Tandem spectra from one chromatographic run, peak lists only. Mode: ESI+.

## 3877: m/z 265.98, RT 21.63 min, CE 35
| m/z | rel. int. |
|---|---|
| 249.02 | 999 |

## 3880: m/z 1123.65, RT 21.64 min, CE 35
| m/z | rel. int. |
|---|---|
| 1065.67 | 999 |
| 1066.64 | 608 |
| 1105.64 | 232 |
| 1067.74 | 175 |
| 1106.67 | 137 |
| 994.62 | 87 |
| 995.61 | 55 |
| 1107.74 | 55 |
| 1095.75 | 35 |
| 1038.62 | 32 |
| 1037.62 | 30 |
| 898.64 | 22 |

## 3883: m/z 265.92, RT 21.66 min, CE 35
| m/z | rel. int. |
|---|---|
| 249.02 | 999 |

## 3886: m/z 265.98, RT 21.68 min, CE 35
| m/z | rel. int. |
|---|---|
| 249.02 | 999 |

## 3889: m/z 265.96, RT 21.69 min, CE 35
| m/z | rel. int. |
|---|---|
| 249.07 | 999 |

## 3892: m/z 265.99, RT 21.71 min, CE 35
| m/z | rel. int. |
|---|---|
| 249.10 | 999 |

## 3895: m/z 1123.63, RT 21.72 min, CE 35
| m/z | rel. int. |
|---|---|
| 1065.68 | 999 |
| 1066.63 | 609 |
| 1105.67 | 250 |
| 1067.61 | 180 |
| 1106.65 | 137 |
| 994.52 | 65 |
| 1107.74 | 58 |
| 995.61 | 47 |
| 1095.69 | 38 |
| 1037.69 | 33 |
| 863.50 | 25 |
| 1096.73 | 24 |

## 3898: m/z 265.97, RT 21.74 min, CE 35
| m/z | rel. int. |
|---|---|
| 249.07 | 999 |

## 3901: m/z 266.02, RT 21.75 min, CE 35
| m/z | rel. int. |
|---|---|
| 249.05 | 999 |

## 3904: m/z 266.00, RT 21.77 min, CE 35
| m/z | rel. int. |
|---|---|
| 249.06 | 999 |

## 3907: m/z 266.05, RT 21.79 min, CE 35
| m/z | rel. int. |
|---|---|
| 249.04 | 999 |

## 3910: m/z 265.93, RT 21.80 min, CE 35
| m/z | rel. int. |
|---|---|
| 249.04 | 999 |

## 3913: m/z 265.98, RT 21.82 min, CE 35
| m/z | rel. int. |
|---|---|
| 249.03 | 999 |

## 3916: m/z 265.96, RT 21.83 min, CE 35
| m/z | rel. int. |
|---|---|
| 249.00 | 999 |

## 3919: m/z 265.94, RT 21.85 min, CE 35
| m/z | rel. int. |
|---|---|
| 249.08 | 999 |

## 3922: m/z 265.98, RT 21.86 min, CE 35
| m/z | rel. int. |
|---|---|
| 249.04 | 999 |

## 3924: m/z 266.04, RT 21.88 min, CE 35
| m/z | rel. int. |
|---|---|
| 249.07 | 999 |

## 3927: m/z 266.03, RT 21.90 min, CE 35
| m/z | rel. int. |
|---|---|
| 249.05 | 999 |

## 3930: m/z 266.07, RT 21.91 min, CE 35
| m/z | rel. int. |
|---|---|
| 249.03 | 999 |

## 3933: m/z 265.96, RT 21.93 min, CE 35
| m/z | rel. int. |
|---|---|
| 249.02 | 999 |

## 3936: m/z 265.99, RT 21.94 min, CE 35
| m/z | rel. int. |
|---|---|
| 249.10 | 999 |

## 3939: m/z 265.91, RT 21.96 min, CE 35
| m/z | rel. int. |
|---|---|
| 249.14 | 999 |

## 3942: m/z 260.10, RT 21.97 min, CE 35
| m/z | rel. int. |
|---|---|
| 98.01 | 999 |
| 242.10 | 350 |
| 99.10 | 58 |
| 243.22 | 48 |
| 140.07 | 32 |

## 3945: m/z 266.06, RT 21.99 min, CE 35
| m/z | rel. int. |
|---|---|
| 249.04 | 999 |

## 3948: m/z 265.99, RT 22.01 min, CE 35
| m/z | rel. int. |
|---|---|
| 249.08 | 999 |

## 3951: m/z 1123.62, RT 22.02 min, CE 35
| m/z | rel. int. |
|---|---|
| 1065.62 | 999 |
| 1066.62 | 623 |
| 1105.64 | 233 |
| 1067.62 | 199 |
| 1106.62 | 146 |
| 994.55 | 80 |
| 1095.74 | 41 |
| 1107.73 | 40 |
| 995.59 | 40 |
| 1037.66 | 25 |
| 898.67 | 23 |
| 1038.63 | 20 |

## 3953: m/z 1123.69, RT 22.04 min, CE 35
| m/z | rel. int. |
|---|---|
| 1065.60 | 999 |
| 1066.61 | 566 |
| 1105.63 | 235 |
| 1067.60 | 190 |
| 1106.65 | 155 |
| 994.58 | 68 |
| 1107.70 | 44 |
| 1037.65 | 40 |
| 995.62 | 40 |
| 1095.59 | 32 |
| 1096.59 | 25 |

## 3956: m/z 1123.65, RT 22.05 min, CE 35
| m/z | rel. int. |
|---|---|
| 1065.62 | 999 |
| 1066.66 | 618 |
| 1105.63 | 227 |
| 1067.61 | 209 |
| 1106.71 | 139 |
| 994.58 | 72 |
| 1107.77 | 54 |
| 995.60 | 42 |
| 1037.58 | 37 |
| 1095.63 | 36 |
| 1038.65 | 35 |

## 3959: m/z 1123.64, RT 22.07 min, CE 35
| m/z | rel. int. |
|---|---|
| 1065.61 | 999 |
| 1066.65 | 573 |
| 1105.62 | 248 |
| 1067.65 | 173 |
| 1106.65 | 156 |
| 994.52 | 67 |
| 995.63 | 45 |
| 1095.62 | 45 |
| 1107.76 | 41 |
| 1037.70 | 40 |
| 1038.59 | 28 |

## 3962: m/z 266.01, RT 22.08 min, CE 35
| m/z | rel. int. |
|---|---|
| 249.07 | 999 |

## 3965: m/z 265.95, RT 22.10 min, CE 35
| m/z | rel. int. |
|---|---|
| 249.03 | 999 |

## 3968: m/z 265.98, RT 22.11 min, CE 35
| m/z | rel. int. |
|---|---|
| 249.03 | 999 |

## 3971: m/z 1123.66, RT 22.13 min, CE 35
| m/z | rel. int. |
|---|---|
| 1065.62 | 999 |
| 1066.64 | 634 |
| 1105.63 | 245 |
| 1106.71 | 169 |
| 1067.74 | 168 |
| 994.61 | 86 |
| 1107.71 | 60 |
| 995.62 | 51 |
| 1095.50 | 37 |
| 1038.72 | 35 |
| 1037.68 | 34 |
| 1096.78 | 23 |
| 898.45 | 23 |
| 863.47 | 22 |
| 1061.68 | 21 |

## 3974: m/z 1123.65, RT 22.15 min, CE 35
| m/z | rel. int. |
|---|---|
| 1065.68 | 999 |
| 1066.64 | 607 |
| 1105.66 | 232 |
| 1067.64 | 213 |
| 1106.68 | 150 |
| 994.61 | 69 |
| 1107.82 | 53 |
| 995.60 | 51 |
| 863.55 | 39 |
| 1037.63 | 35 |
| 1038.67 | 26 |
| 1095.50 | 23 |
| 1096.73 | 21 |

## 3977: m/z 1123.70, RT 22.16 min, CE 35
| m/z | rel. int. |
|---|---|
| 1065.62 | 999 |
| 1066.59 | 643 |
| 1105.64 | 230 |
| 1067.70 | 207 |
| 1106.65 | 152 |
| 994.64 | 92 |
| 1095.63 | 52 |
| 995.60 | 45 |
| 1107.81 | 44 |
| 1037.58 | 41 |
| 1038.59 | 32 |
| 898.64 | 25 |
| 1096.77 | 24 |
| 863.50 | 22 |

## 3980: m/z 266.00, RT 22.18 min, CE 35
| m/z | rel. int. |
|---|---|
| 249.06 | 999 |

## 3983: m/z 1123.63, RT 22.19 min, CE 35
| m/z | rel. int. |
|---|---|
| 1065.61 | 999 |
| 1066.61 | 605 |
| 1105.61 | 229 |
| 1067.63 | 188 |
| 1106.66 | 136 |
| 994.61 | 67 |
| 1107.64 | 49 |
| 995.61 | 41 |
| 1095.68 | 35 |
| 1038.75 | 32 |
| 1037.57 | 30 |
| 1096.67 | 27 |
| 863.47 | 21 |

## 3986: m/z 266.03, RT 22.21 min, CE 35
| m/z | rel. int. |
|---|---|
| 249.02 | 999 |

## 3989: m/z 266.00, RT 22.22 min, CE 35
| m/z | rel. int. |
|---|---|
| 249.11 | 999 |

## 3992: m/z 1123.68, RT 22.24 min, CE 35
| m/z | rel. int. |
|---|---|
| 1065.64 | 999 |
| 1066.65 | 622 |
| 1105.63 | 240 |
| 1106.68 | 188 |
| 1067.64 | 171 |
| 994.60 | 71 |
| 1107.81 | 49 |
| 995.57 | 42 |
| 1037.63 | 37 |
| 1095.70 | 28 |
| 1096.67 | 27 |
| 1038.57 | 21 |

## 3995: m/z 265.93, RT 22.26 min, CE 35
| m/z | rel. int. |
|---|---|
| 249.04 | 999 |

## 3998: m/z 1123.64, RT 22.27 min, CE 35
| m/z | rel. int. |
|---|---|
| 1065.60 | 999 |
| 1066.59 | 644 |
| 1105.63 | 269 |
| 1067.71 | 185 |
| 1106.73 | 132 |
| 994.57 | 76 |
| 1107.73 | 69 |
| 995.60 | 54 |
| 1095.68 | 34 |
| 863.47 | 29 |
| 1037.60 | 29 |
| 1038.55 | 28 |

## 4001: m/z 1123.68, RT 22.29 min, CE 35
| m/z | rel. int. |
|---|---|
| 1065.59 | 999 |
| 1066.64 | 655 |
| 1105.63 | 264 |
| 1067.61 | 198 |
| 1106.69 | 166 |
| 994.57 | 70 |
| 1107.70 | 58 |
| 995.58 | 44 |
| 1095.60 | 37 |
| 1037.67 | 31 |
| 1038.64 | 28 |
| 1096.48 | 26 |

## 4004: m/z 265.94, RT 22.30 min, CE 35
| m/z | rel. int. |
|---|---|
| 249.05 | 999 |

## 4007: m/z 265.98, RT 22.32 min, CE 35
| m/z | rel. int. |
|---|---|
| 249.07 | 999 |

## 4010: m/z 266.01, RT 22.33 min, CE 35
| m/z | rel. int. |
|---|---|
| 249.00 | 999 |

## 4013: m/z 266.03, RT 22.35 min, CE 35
| m/z | rel. int. |
|---|---|
| 249.04 | 999 |

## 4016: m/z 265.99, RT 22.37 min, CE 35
| m/z | rel. int. |
|---|---|
| 249.03 | 999 |

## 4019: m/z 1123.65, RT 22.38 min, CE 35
| m/z | rel. int. |
|---|---|
| 1065.68 | 999 |
| 1066.66 | 651 |
| 1105.71 | 260 |
| 1067.74 | 173 |
| 1106.69 | 137 |
| 994.67 | 69 |
| 1107.68 | 59 |
| 995.60 | 51 |
| 1095.53 | 44 |
| 1038.58 | 32 |
| 1037.59 | 25 |
| 863.49 | 24 |
| 1096.63 | 21 |
| 1061.58 | 20 |

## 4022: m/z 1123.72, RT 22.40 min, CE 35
| m/z | rel. int. |
|---|---|
| 1065.61 | 999 |
| 1066.65 | 598 |
| 1105.65 | 226 |
| 1067.62 | 200 |
| 1106.68 | 153 |
| 994.62 | 64 |
| 1107.60 | 58 |
| 995.56 | 50 |
| 1095.56 | 38 |
| 1037.65 | 30 |
| 1038.68 | 28 |
| 898.63 | 23 |
| 1096.63 | 20 |

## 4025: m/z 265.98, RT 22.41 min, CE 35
| m/z | rel. int. |
|---|---|
| 249.08 | 999 |

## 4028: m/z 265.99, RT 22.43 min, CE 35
| m/z | rel. int. |
|---|---|
| 249.16 | 999 |

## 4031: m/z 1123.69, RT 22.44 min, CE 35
| m/z | rel. int. |
|---|---|
| 1065.65 | 999 |
| 1066.62 | 549 |
| 1105.67 | 244 |
| 1067.64 | 203 |
| 1106.67 | 179 |
| 994.55 | 82 |
| 1107.76 | 54 |
| 1037.66 | 38 |
| 995.60 | 35 |
| 1095.57 | 35 |
| 863.42 | 32 |
| 1038.68 | 24 |
| 898.53 | 24 |
| 1096.62 | 21 |
| 1061.69 | 21 |

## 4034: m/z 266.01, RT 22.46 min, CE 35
| m/z | rel. int. |
|---|---|
| 249.06 | 999 |

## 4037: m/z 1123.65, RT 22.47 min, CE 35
| m/z | rel. int. |
|---|---|
| 1065.67 | 999 |
| 1066.63 | 631 |
| 1105.68 | 248 |
| 1067.58 | 194 |
| 1106.67 | 150 |
| 994.60 | 77 |
| 1107.67 | 57 |
| 995.67 | 41 |
| 1095.65 | 41 |
| 1037.62 | 33 |
| 1038.55 | 28 |
| 1096.75 | 26 |
| 863.47 | 26 |
| 864.56 | 22 |

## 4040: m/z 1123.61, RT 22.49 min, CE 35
| m/z | rel. int. |
|---|---|
| 1065.65 | 999 |
| 1066.66 | 603 |
| 1105.68 | 217 |
| 1067.73 | 187 |
| 1106.71 | 149 |
| 994.59 | 81 |
| 1107.79 | 60 |
| 1095.66 | 41 |
| 995.58 | 41 |
| 1037.67 | 34 |
| 863.59 | 22 |
| 1038.72 | 21 |

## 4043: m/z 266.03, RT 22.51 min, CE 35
| m/z | rel. int. |
|---|---|
| 249.05 | 999 |

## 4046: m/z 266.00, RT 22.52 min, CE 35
| m/z | rel. int. |
|---|---|
| 249.02 | 999 |

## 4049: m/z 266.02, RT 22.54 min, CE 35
| m/z | rel. int. |
|---|---|
| 249.06 | 999 |

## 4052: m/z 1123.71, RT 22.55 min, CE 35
| m/z | rel. int. |
|---|---|
| 1065.56 | 999 |
| 1066.62 | 638 |
| 1105.62 | 213 |
| 1067.66 | 206 |
| 1106.61 | 166 |
| 994.51 | 73 |
| 1107.68 | 64 |
| 995.56 | 44 |
| 1095.58 | 44 |
| 1037.68 | 35 |
| 863.43 | 26 |
| 1038.65 | 22 |
| 898.54 | 21 |

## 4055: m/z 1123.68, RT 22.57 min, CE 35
| m/z | rel. int. |
|---|---|
| 1065.59 | 999 |
| 1066.66 | 602 |
| 1105.65 | 216 |
| 1067.63 | 182 |
| 1106.67 | 136 |
| 994.53 | 71 |
| 1107.64 | 44 |
| 995.59 | 40 |
| 1037.67 | 36 |
| 1095.70 | 28 |
| 1096.59 | 20 |

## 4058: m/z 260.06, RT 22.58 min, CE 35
| m/z | rel. int. |
|---|---|
| 97.94 | 999 |
| 242.23 | 316 |
| 99.01 | 61 |
| 243.21 | 32 |
| 140.09 | 20 |

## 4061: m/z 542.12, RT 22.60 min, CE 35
| m/z | rel. int. |
|---|---|
| 411.64 | 999 |
| 410.48 | 61 |
| 281.18 | 45 |

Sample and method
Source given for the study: Lotus japonicus
Mass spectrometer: LTQ-FT (Thermo Fisher Scientific)
Sample: organism: Lotus japonicus; tissue: leaf; ecotype: B-129
Study: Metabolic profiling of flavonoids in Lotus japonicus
